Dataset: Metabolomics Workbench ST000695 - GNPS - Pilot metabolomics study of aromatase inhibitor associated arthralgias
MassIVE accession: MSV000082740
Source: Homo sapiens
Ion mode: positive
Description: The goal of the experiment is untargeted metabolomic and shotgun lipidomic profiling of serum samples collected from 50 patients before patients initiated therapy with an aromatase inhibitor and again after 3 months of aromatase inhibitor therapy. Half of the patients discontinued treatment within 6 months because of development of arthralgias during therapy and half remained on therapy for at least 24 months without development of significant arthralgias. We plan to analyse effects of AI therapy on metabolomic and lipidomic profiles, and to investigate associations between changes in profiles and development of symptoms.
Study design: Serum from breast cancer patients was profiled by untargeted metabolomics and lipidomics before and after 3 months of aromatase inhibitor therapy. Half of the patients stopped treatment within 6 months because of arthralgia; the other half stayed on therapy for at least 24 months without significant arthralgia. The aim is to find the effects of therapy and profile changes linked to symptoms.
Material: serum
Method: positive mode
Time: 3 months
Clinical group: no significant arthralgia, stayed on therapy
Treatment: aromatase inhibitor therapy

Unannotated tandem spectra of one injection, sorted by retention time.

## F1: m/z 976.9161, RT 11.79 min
major (15-100%) at m/z 976.9211, 677.6427, 703.6567.
minor (0-15%) at m/z 577.5178, 675.6251, 705.6767, 605.5491, 689.6441, 591.5334, 563.5004.

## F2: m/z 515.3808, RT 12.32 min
major (15-100%) at m/z 515.3803, 455.0081, 238.9983, 237.0837, 195.0342.
minor (0-15%) at m/z 455.2192, 59.0630, 457.1062, 217.0188, 454.9728.

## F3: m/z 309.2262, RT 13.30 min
major (15-100%) at m/z 309.2257, 227.0428, 195.0363, 116.9688, 59.0634.
minor (0-15%) at m/z 291.9633, 291.9707, 189.0021, 291.2686, 217.0229.

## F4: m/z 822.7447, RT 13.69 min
major (15-100%) at m/z 822.7482, 549.4843, 551.5006, 577.5179, 523.4666.
minor (0-15%) at m/z 563.4991, 537.4845, 521.4587, 550.4836, 787.6680.

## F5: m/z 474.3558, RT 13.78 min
major (15-100%) at m/z 439.3192, 195.0356, 237.0830, 238.0864, 353.2475.
minor (0-15%) at m/z 196.0381, 457.3208, 59.0627, 116.9672, 414.1864.

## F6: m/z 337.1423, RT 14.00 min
major (15-100%) at m/z 279.0925, 337.1427, 59.0626, 201.0455, 254.9720, 143.1167.
minor (0-15%) at m/z 277.0277, 195.0357, 217.0177, 295.0396.

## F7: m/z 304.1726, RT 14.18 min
major (15-100%) at m/z 113.0599, 304.1766.
minor (0-15%) at m/z 287.1509, 69.0351, 111.1162, 286.1614, 262.9811, 199.1681.

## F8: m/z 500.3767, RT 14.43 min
major (15-100%) at m/z 500.3779, 483.3512.
minor (0-15%) at m/z 175.1321, 117.0914, 59.0513, 483.4330, 357.1517, 440.1578, 233.1771, 374.9693.

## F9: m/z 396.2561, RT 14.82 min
major (15-100%) at m/z 59.0630, 396.2610, 149.0234, 379.2514, 379.2122, 101.0600.
minor (0-15%) at m/z 325.2182, 261.1480, 361.2390, 378.1890.

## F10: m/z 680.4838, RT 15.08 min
major (15-100%) at m/z 663.4503, 607.3899, 551.3253, 495.2647.
minor (0-15%) at m/z 680.4750, 439.2046.

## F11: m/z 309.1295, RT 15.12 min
major (15-100%) at m/z 309.1308.
minor (0-15%) at m/z 195.0358, 59.0638, 116.9665, 226.9866, 227.0431, 128.9852, 223.8864, 221.0111, 102.0640.

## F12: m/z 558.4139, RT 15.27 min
major (15-100%) at m/z 558.4194, 541.3959.
minor (0-15%) at m/z 523.4665, 233.1726, 59.0513, 117.0897, 175.1320, 364.2133, 498.1825, 313.2759.

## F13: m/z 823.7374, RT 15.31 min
major (15-100%) at m/z 550.4869, 552.5016, 549.4831, 524.4759, 578.5166, 551.4985, 59.0634.
minor (0-15%) at m/z 564.4911, 538.4872, 763.5500.

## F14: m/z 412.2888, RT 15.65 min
major (15-100%) at m/z 217.0176, 218.0212, 395.2639.
minor (0-15%) at m/z 232.9828, 293.0054, 352.0404, 310.9760, 195.0364, 87.0454, 371.1642.

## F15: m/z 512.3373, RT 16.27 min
major (15-100%) at m/z 512.3409, 451.9791.
minor (0-15%) at m/z 101.0588, 195.0339, 495.3156.

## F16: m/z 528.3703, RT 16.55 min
major (15-100%) at m/z 528.3718, 511.4727, 511.3498.
minor (0-15%) at m/z 195.0367, 87.0445, 334.1978, 311.2561, 129.0542, 175.1314, 203.1286.

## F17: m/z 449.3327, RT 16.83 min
major (15-100%) at m/z 59.0624, 195.0361, 255.0933.
minor (0-15%) at m/z 254.9764, 196.0400, 217.0196, 197.0384, 232.9910, 389.0254, 213.1094.

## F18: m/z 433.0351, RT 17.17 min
major (15-100%) at m/z 238.9997, 239.0888, 416.2128, 195.0367, 217.0175, 433.0295, 238.0877.
minor (0-15%) at m/z 119.0859, 237.0857, 196.0371.

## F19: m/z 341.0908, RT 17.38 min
major (15-100%) at m/z 341.0939, 259.0635.
minor (0-15%) at m/z 59.0629, 152.0605, 165.0662, 229.0404, 247.0560, 296.2953, 280.9602.

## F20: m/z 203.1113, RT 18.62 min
major (15-100%) at m/z 101.0090, 82.9986, 143.0550, 161.9674, 143.0194, 203.1110, 161.0659.
minor (0-15%) at m/z 162.0059, 119.0195, 102.9549.
